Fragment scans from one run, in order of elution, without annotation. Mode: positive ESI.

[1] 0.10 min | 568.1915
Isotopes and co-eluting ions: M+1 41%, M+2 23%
mz: 431.7626,268.0705,245.0515,190.7767,172.0806
RelativeIntensity: 93,85,84,100,83

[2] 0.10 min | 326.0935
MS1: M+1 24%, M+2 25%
mz: 261.0315,220.9344,206.2132,156.0709,113.9048,82.0799,65.9702
RelativeIntensity: 100,17,19,19,21,19,19

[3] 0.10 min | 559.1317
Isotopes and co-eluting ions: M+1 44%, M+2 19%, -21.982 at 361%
mz: 484.8188,361.8652,303.2799,130.0703
RelativeIntensity: 97,100,92,82

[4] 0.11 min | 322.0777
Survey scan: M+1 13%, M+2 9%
mz: 299.0616,287.8794,184.7934,51.0254
RelativeIntensity: 100,32,39,24

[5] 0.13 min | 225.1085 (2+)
mz: 227.0403,179.0764,161.0659,160.0455,142.0349,137.0295,119.0191,101.0088
RelativeIntensity: 5,32,36,47,100,40,59,6

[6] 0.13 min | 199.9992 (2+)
mz: 176.9829,158.9725,153.9670,153.0069,135.9571,134.9964,132.9931,116.9861,114.9831,98.9758
RelativeIntensity: 100,17,23,34,9,75,16,83,17,65

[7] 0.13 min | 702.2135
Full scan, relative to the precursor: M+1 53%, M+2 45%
mz: 355.0694,312.2837,91.0581,79.0455
RelativeIntensity: 100,67,78,48

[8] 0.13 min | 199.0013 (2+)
mz: 219.2659,175.9856,147.2366,134.9966,131.9957,116.9860,116.9724,98.9758,93.0970,73.4712
RelativeIntensity: 10,100,10,14,19,24,44,23,10,10

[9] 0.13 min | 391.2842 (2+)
mz: 249.2323,149.0230,140.2926,137.1097,128.1614,126.2512,94.4482,89.5844,77.5013,62.6065
RelativeIntensity: 22,100,23,20,20,20,22,20,22,20

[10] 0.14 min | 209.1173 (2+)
mz: 191.2759,167.0553,149.0450,149.0234,138.8650,135.0803
RelativeIntensity: 4,100,10,13,4,39

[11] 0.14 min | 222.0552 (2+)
mz: 176.0233,160.2391,158.0121,153.0069,134.9964,116.9862,113.2300,98.9758,82.4650,80.0132
RelativeIntensity: 22,7,57,29,94,100,8,81,9,8

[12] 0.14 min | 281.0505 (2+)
mz: 299.0606,291.2485,283.0312,249.9352,243.0663,127.5996,124.1105,123.3309,78.5939
RelativeIntensity: 100,22,41,20,23,20,19,21,20

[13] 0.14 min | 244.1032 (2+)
mz: 184.0821,179.0763,179.0400,161.0658,161.0418,160.0456,142.0350,137.0295,119.0191,101.0089
RelativeIntensity: 6,73,4,85,5,33,68,58,100,11

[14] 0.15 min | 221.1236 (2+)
mz: 223.4882,179.0760,119.0195,66.7621,64.8656,63.8901,62.2869,58.2648,54.3215,53.3476
RelativeIntensity: 91,84,100,71,65,56,59,67,57,70

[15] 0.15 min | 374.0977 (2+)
mz: 288.0080,172.3913,150.5601,118.2360,108.8234,93.0546,92.3933,92.0568,91.0580,64.5494
RelativeIntensity: 56,47,48,39,39,40,39,50,100,45

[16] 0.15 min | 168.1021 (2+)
mz: 168.1008,151.0751,137.6238,126.0915,115.9577,109.0651,108.5586,86.0969,75.6786,59.1820
RelativeIntensity: 100,28,13,70,14,98,15,23,14,14

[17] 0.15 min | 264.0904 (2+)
mz: 273.6561,235.2582,225.0430,223.0634,180.0772,162.0663,120.0200,117.2721,72.4356,54.0314
RelativeIntensity: 7,8,100,55,16,8,10,8,7,6

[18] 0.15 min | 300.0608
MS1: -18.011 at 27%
mz: 300.0609,166.7809,94.7666,90.7645,90.6118,88.8689,76.1487,56.4096,55.7800,54.7808
RelativeIntensity: 100,55,45,37,38,38,37,33,36,35

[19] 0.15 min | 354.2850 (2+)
mz: 203.2079,186.6024,177.1810,168.5807,122.6403,103.0758,98.6532,75.7582,64.4650,50.4464
RelativeIntensity: 48,66,52,52,53,100,54,49,46,48

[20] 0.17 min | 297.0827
mz: 283.0308,281.0518,266.9995,181.0074,175.1611,162.9981,132.9872,91.0580,82.9453,80.9486
RelativeIntensity: 100,32,20,42,18,28,49,34,33,46

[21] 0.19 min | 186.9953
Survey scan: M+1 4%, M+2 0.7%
mz: 104.9927
RelativeIntensity: 100

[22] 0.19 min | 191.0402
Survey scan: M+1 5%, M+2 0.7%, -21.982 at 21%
mz: 191.0401,173.0297,62.9825
RelativeIntensity: 100,14,2

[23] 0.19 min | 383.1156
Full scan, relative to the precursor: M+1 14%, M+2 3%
mz: 203.0525
RelativeIntensity: 100

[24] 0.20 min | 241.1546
mz: 241.1547,225.0428,158.0124,134.9967,116.9858,100.9176,98.9197,82.9456,80.9486,62.9826
RelativeIntensity: 100,12,4,5,7,8,19,10,13,40

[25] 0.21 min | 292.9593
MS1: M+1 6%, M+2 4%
mz: 128.9536
RelativeIntensity: 100

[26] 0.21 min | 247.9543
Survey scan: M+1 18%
mz: 105.9961,104.9928,82.9456
RelativeIntensity: 29,36,100

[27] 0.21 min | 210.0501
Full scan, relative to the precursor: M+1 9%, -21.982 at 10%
mz: 210.0500,190.7958,177.8809,151.0472
RelativeIntensity: 100,9,7,8

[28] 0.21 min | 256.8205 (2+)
mz: 140.9036,138.9064,82.9456,80.9485
RelativeIntensity: 6,6,34,100

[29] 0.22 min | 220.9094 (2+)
mz: 104.9927,80.9485
RelativeIntensity: 10,100

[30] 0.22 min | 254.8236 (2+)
mz: 138.9064,104.9927,80.9485
RelativeIntensity: 9,4,100

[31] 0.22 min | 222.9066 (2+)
mz: 225.0428,104.9927,82.9455,80.9485
RelativeIntensity: 10,21,96,100

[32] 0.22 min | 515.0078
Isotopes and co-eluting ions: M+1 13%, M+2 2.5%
mz: 268.9982,186.9952,128.9535,104.9927,80.9486
RelativeIntensity: 40,100,20,77,5

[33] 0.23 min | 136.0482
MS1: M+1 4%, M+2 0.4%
mz: 136.0481,53.9609
RelativeIntensity: 100,1

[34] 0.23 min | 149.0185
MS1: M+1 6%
mz: 149.0195,141.8357,62.9826
RelativeIntensity: 15,5,100

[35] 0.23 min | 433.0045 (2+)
mz: 268.9981,186.9952,128.9535,104.9927,80.9484
RelativeIntensity: 7,61,10,100,7

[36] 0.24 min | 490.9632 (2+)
mz: 268.9980,244.9539,186.9953,162.9509,128.9536,104.9927,82.9456,80.9485
RelativeIntensity: 21,40,77,7,29,100,5,60

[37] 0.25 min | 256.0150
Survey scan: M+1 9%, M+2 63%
mz: 256.0148,210.9822
RelativeIntensity: 100,1

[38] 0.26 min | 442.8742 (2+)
mz: 244.9537,220.9094,186.9954,162.9511,128.9539,104.9927,80.9485
RelativeIntensity: 39,20,18,7,13,62,100

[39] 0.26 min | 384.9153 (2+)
mz: 244.9538,186.9953,162.9507,128.9536,104.9927,80.9486
RelativeIntensity: 12,19,9,11,88,100

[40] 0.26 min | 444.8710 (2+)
mz: 246.9507,244.9535,222.9067,186.9952,128.9536,104.9927,96.9221,91.0579,82.9455,80.9485
RelativeIntensity: 18,31,17,23,23,94,9,9,45,100

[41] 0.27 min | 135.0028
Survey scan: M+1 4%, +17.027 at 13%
mz: 135.0029,127.1275,104.9930,93.0377,65.8825,62.9825,53.8918
RelativeIntensity: 100,3,7,4,2,35,2

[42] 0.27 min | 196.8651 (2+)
mz: 80.9485
RelativeIntensity: 100

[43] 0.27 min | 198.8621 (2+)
mz: 82.9455,80.9485
RelativeIntensity: 50,100

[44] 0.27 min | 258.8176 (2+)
mz: 154.9691,140.9034,82.9456,80.9485
RelativeIntensity: 6,12,98,100

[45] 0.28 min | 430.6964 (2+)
mz: 256.8202,254.8234,198.8621,196.8651,140.9034,138.9064,82.9456,80.9485
RelativeIntensity: 8,7,13,18,5,12,16,100

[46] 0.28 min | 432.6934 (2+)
mz: 256.8207,198.8621,196.8650,186.9953,140.9035,138.9063,128.9535,104.9927,82.9456,80.9485
RelativeIntensity: 7,19,9,63,9,9,8,100,35,86

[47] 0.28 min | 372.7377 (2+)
mz: 198.8621,196.8649,140.9035,138.9065,91.0580,82.9456,80.9485
RelativeIntensity: 15,15,11,21,5,19,100

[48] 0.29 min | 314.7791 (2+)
mz: 198.8622,138.9063,82.9456,80.9485
RelativeIntensity: 5,7,21,100

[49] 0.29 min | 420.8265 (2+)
mz: 244.9542,222.9065,220.9093,198.8621,186.9947,162.9510,128.9538,104.9927,82.9456,80.9485
RelativeIntensity: 10,15,19,6,5,7,8,43,35,100

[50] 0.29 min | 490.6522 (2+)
mz: 268.9984,256.8199,244.9540,198.8620,186.9953,138.9064,128.9534,104.9927,82.9456,80.9485
RelativeIntensity: 24,14,35,21,67,13,20,97,20,100

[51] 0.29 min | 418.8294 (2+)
mz: 244.9544,220.9096,196.8656,186.9956,162.9509,138.9064,128.9536,104.9927,80.9485
RelativeIntensity: 9,26,9,4,4,7,5,30,100

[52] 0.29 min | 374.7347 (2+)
mz: 200.8593,198.8620,196.8653,140.9035,138.9065,128.9537,82.9456,80.9486
RelativeIntensity: 7,22,8,18,15,21,47,100

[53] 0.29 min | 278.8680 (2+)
mz: 138.9064,104.9927,80.9485
RelativeIntensity: 4,9,100

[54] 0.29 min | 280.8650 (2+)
mz: 104.9927,82.9456,80.9485
RelativeIntensity: 15,45,100

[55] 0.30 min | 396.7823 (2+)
mz: 222.9065,220.9097,198.8621,196.8648,140.9036,138.9064,104.9926,82.9456,80.9485
RelativeIntensity: 11,15,12,7,5,12,13,28,100

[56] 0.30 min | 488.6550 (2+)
mz: 256.8202,254.8240,198.8624,196.8649,140.9034,138.9068,82.9456,80.9485,62.9825
RelativeIntensity: 22,20,18,31,5,18,14,100,5

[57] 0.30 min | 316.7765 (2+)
mz: 280.9594,212.9729,198.8628,154.9692,140.9039,138.9064,136.0481,82.9456,80.9486
RelativeIntensity: 4,6,8,5,7,6,5,64,100

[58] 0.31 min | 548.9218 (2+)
mz: 268.9981,256.8208,244.9538,220.9093,198.8625,186.9953,162.9508,128.9536,104.9927,80.9485
RelativeIntensity: 29,6,100,7,6,64,11,49,98,89

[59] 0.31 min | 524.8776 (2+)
mz: 268.9984,244.9539,220.9092,186.9955,162.9511,128.9535,104.9927,80.9485
RelativeIntensity: 10,90,23,52,16,48,97,100

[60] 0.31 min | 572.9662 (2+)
mz: 292.9597,268.9982,244.9539,186.9953,162.9507,128.9536,104.9927,80.9485
RelativeIntensity: 7,52,65,100,6,46,100,41

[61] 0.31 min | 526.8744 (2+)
mz: 268.9989,246.9509,244.9541,222.9066,186.9953,162.9510,128.9536,104.9928,82.9455,80.9485
RelativeIntensity: 9,36,65,16,50,11,71,100,34,86

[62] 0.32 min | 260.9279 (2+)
mz: 120.9664,96.9223,82.9456,80.9486,62.9826
RelativeIntensity: 6,100,12,8,25

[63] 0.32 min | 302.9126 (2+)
mz: 128.9536,104.9927,80.9485
RelativeIntensity: 43,45,100

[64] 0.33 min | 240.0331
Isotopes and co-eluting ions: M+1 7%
mz: 158.0301,82.9455,80.9485
RelativeIntensity: 100,6,13

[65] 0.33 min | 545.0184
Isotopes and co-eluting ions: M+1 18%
mz: 356.1702,299.0082,246.9510,186.9954,135.0030,128.9535,104.9929,98.9190,80.9487,62.9825
RelativeIntensity: 5,19,5,13,100,33,17,5,10,6

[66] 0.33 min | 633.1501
mz: 633.1480,292.9596,268.9982,246.9508,244.9537,186.9954,128.9536,104.9927,82.9455,80.9485
RelativeIntensity: 24,18,61,67,79,77,100,100,29,43

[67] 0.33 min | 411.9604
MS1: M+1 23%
mz: 187.9993,186.9953,128.9537,105.9960,104.9928,101.9854,100.0536,91.9783,82.9455,62.9826
RelativeIntensity: 17,29,23,34,100,11,10,10,38,8

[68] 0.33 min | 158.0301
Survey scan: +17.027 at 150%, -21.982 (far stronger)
mz: 158.0300,140.1071,116.1081,92.8999,89.1148,70.0658,53.0750
RelativeIntensity: 100,23,13,12,11,13,9

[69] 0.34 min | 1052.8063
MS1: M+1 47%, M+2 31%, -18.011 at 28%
mz: 710.7612,464.4162,268.9980,244.9542,186.9958,180.0714,128.9539,104.9926
RelativeIntensity: 37,30,48,100,61,32,49,45

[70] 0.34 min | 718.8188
mz: 628.2859,533.1771,292.9594,244.9547,144.9275,135.0030,128.9537,104.9929,96.9222,80.9485
RelativeIntensity: 18,18,34,35,40,30,100,52,19,19

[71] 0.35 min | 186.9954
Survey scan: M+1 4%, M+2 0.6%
mz: 104.9927
RelativeIntensity: 100

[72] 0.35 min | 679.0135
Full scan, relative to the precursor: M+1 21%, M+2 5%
mz: 292.9594,268.9983,186.9953,128.9536,104.9927
RelativeIntensity: 15,100,82,35,43

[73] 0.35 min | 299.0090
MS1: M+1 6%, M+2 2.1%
mz: 135.0029
RelativeIntensity: 100

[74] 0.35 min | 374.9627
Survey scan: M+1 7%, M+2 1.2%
mz: 128.9536
RelativeIntensity: 100

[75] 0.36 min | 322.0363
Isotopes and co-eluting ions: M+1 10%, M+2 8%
mz: 299.0609,240.0353,158.0302,128.9540,80.9487
RelativeIntensity: 14,5,100,4,5

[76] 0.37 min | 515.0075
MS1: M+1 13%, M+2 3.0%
mz: 268.9983,186.9953,128.9536,104.9927
RelativeIntensity: 42,100,25,85

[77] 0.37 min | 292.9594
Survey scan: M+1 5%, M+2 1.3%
mz: 128.9536
RelativeIntensity: 100

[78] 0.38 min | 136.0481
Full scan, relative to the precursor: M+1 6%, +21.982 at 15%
mz: 136.0481,124.8737,91.0548
RelativeIntensity: 100,4,7

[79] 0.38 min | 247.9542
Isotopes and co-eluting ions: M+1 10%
mz: 225.0427,208.1361,175.0233,105.9963,104.9928,82.9457,71.9119
RelativeIntensity: 22,7,8,55,73,100,7

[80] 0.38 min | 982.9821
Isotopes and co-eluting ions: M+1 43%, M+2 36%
mz: 705.4878,467.2869,385.2209,384.4276,289.1772,268.9989,199.0689,183.0370,136.8617,128.9536
RelativeIntensity: 74,62,57,64,64,100,54,60,57,85

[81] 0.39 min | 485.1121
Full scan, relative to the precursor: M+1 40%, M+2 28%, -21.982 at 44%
mz: 485.1121,308.2115,128.9539,98.9194,96.9224,62.9826
RelativeIntensity: 100,9,38,11,21,15

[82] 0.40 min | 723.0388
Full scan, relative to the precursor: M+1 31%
mz: 450.9809,370.2746,268.9983,226.9875,186.9949,128.9535,104.9923,84.0750,62.9827
RelativeIntensity: 22,20,61,100,44,31,20,20,30

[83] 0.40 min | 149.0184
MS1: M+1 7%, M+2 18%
mz: 137.1339,91.4768,88.3681,62.9826,58.7639
RelativeIntensity: 6,6,6,100,5

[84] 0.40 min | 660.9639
mz: 648.0659,128.9539,107.1288,63.9381
RelativeIntensity: 29,100,27,22

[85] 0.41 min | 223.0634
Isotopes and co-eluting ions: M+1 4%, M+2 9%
mz: 223.0635,207.0320,104.9928,91.0581,82.9456,80.9485,62.9824,54.0691
RelativeIntensity: 100,11,11,5,39,42,3,2

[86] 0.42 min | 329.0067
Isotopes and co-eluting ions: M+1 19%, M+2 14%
mz: 247.0038,128.9536,104.9927,78.9564
RelativeIntensity: 11,16,100,6

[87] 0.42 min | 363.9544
mz: 266.0220,115.9438,104.9928,94.0638,60.9990
RelativeIntensity: 25,23,100,22,20

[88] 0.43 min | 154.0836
mz: 154.0852,138.1570,136.0489,111.0918,84.0814,72.0815,63.9200
RelativeIntensity: 53,29,76,64,82,100,28

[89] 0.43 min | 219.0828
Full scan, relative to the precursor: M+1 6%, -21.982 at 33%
mz: 219.0827,177.0610,159.0507,86.9934,78.9564,62.9826
RelativeIntensity: 100,29,45,7,14,16

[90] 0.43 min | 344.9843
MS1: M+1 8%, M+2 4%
mz: 327.2604,262.9812,199.7787,128.9536,124.0743,104.9927,75.9714,62.9827
RelativeIntensity: 5,20,5,8,5,100,5,13

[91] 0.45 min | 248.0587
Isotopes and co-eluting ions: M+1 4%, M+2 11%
mz: 225.0434,105.9959,104.9927,95.0599,82.9456,54.9796
RelativeIntensity: 87,18,100,14,20,11

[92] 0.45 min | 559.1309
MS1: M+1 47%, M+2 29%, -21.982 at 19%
mz: 559.1320,426.3188,268.9989,226.9878,198.2400,186.9952,144.9847,104.9928,62.9826,55.0650
RelativeIntensity: 100,12,23,43,11,18,37,28,40,10

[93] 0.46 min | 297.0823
mz: 283.0300,281.0519,266.9973,225.0420,211.0900,91.0582
RelativeIntensity: 100,25,26,31,21,23

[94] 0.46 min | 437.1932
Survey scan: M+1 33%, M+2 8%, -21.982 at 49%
mz: 437.1931,303.1200
RelativeIntensity: 100,2

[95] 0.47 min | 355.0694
mz: 355.0714,285.0096,191.0767,191.0394,128.9539,91.0579,73.0475,62.9945
RelativeIntensity: 27,53,47,32,23,100,25,15

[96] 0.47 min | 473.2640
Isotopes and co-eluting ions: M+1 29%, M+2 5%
mz: 59.0613
RelativeIntensity: 100

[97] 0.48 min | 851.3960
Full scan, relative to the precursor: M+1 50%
mz: 437.1931
RelativeIntensity: 100

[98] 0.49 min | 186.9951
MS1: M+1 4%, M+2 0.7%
mz: 104.9927
RelativeIntensity: 100

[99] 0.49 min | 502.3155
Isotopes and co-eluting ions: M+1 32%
mz: 498.3638,443.9736,436.0989,88.1127
RelativeIntensity: 5,5,4,100

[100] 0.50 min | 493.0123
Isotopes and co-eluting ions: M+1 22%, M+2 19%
mz: 437.5325,349.0439,329.0070,247.0039,186.9951,128.9541,104.9927
RelativeIntensity: 8,7,7,53,23,8,100

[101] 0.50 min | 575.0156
mz: 362.4200,346.0725,329.0051,319.0319,291.7552,265.0704,247.0040,186.9953,156.1506,104.9928
RelativeIntensity: 22,24,47,19,22,19,95,47,23,100

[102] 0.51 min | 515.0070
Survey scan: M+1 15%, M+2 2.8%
mz: 268.9983,186.9953,128.9534,104.9927
RelativeIntensity: 38,100,5,84

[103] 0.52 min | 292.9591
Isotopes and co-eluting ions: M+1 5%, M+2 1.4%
mz: 128.9536
RelativeIntensity: 100

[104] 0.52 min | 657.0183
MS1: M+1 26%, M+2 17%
mz: 536.2669,329.0067,298.8352,247.0035,186.9958,104.9927,92.8826,65.8886
RelativeIntensity: 41,92,36,97,52,100,37,30

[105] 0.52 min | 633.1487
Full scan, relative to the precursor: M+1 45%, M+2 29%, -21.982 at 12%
mz: 459.9128,292.8093,195.8748,125.0012,111.9849
RelativeIntensity: 86,100,96,96,87

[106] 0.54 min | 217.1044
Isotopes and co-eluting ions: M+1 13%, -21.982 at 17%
mz: 217.1042,152.8248,92.1611,91.5221,80.9809,71.7255,63.8140,60.2528
RelativeIntensity: 100,9,15,10,9,8,10,9

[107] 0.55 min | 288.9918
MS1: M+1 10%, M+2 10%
mz: 206.9902,202.0290,122.9448,104.9925,89.9627,78.1062,64.9782,64.9518,54.0077
RelativeIntensity: 24,17,17,100,19,17,75,13,15

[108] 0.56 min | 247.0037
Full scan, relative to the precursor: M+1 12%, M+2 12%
mz: 124.0870,104.9927,82.9456
RelativeIntensity: 4,100,14

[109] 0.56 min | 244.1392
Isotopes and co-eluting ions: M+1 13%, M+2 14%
mz: 203.0519,184.0823,179.0763,161.0658,160.0454,142.0350,137.0295,119.0192,101.0094
RelativeIntensity: 5,5,71,75,28,61,57,100,10

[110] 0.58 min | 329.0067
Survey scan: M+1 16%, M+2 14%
mz: 247.0044,104.9927
RelativeIntensity: 14,100

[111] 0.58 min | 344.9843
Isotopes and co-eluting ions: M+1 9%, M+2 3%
mz: 336.1981,262.9811,261.0312,104.9927
RelativeIntensity: 5,26,8,100

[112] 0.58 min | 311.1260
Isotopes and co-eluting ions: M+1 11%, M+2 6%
mz: 267.0535,157.0865,144.4347,130.7417,104.9926,87.4316,87.2751,52.3747
RelativeIntensity: 59,53,58,60,100,50,50,44

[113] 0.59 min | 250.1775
mz: 250.1775,175.5831,109.6710,77.2769,69.9801,69.0293,58.8487,55.1101,53.5327
RelativeIntensity: 100,42,40,40,36,35,42,35,33

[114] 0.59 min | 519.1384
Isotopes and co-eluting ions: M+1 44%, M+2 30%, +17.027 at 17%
mz: 469.9628,437.1947,336.7994,312.3329,299.0604,294.1486,65.9058
RelativeIntensity: 61,100,64,59,89,53,50

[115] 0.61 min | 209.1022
mz: 167.0556,161.0123,149.0459,149.0231,135.0807,101.9005,56.0844,51.9155
RelativeIntensity: 100,5,12,14,43,5,4,4

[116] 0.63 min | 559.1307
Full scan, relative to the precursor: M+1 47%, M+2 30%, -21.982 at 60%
mz: 559.1280,533.9384,324.9529,226.9878,214.1078,186.9959,169.8078,124.9670,118.0534,60.9200
RelativeIntensity: 100,40,35,45,35,39,35,35,35,26

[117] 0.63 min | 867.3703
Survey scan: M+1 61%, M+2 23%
mz: 622.9742,453.1659,437.1802,240.1731
RelativeIntensity: 38,100,39,36

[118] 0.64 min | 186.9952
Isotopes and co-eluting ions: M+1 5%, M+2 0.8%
mz: 104.9927
RelativeIntensity: 100

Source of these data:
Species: Homo sapiens
Mass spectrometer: Thermo Scientific Q Exactive Orbitrap
Method: lipidomics positive mode
Clinical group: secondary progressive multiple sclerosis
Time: 12 months after transplantation
Material: cerebrospinal fluid
Treatment: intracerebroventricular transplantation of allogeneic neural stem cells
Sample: time group: FU12
Project: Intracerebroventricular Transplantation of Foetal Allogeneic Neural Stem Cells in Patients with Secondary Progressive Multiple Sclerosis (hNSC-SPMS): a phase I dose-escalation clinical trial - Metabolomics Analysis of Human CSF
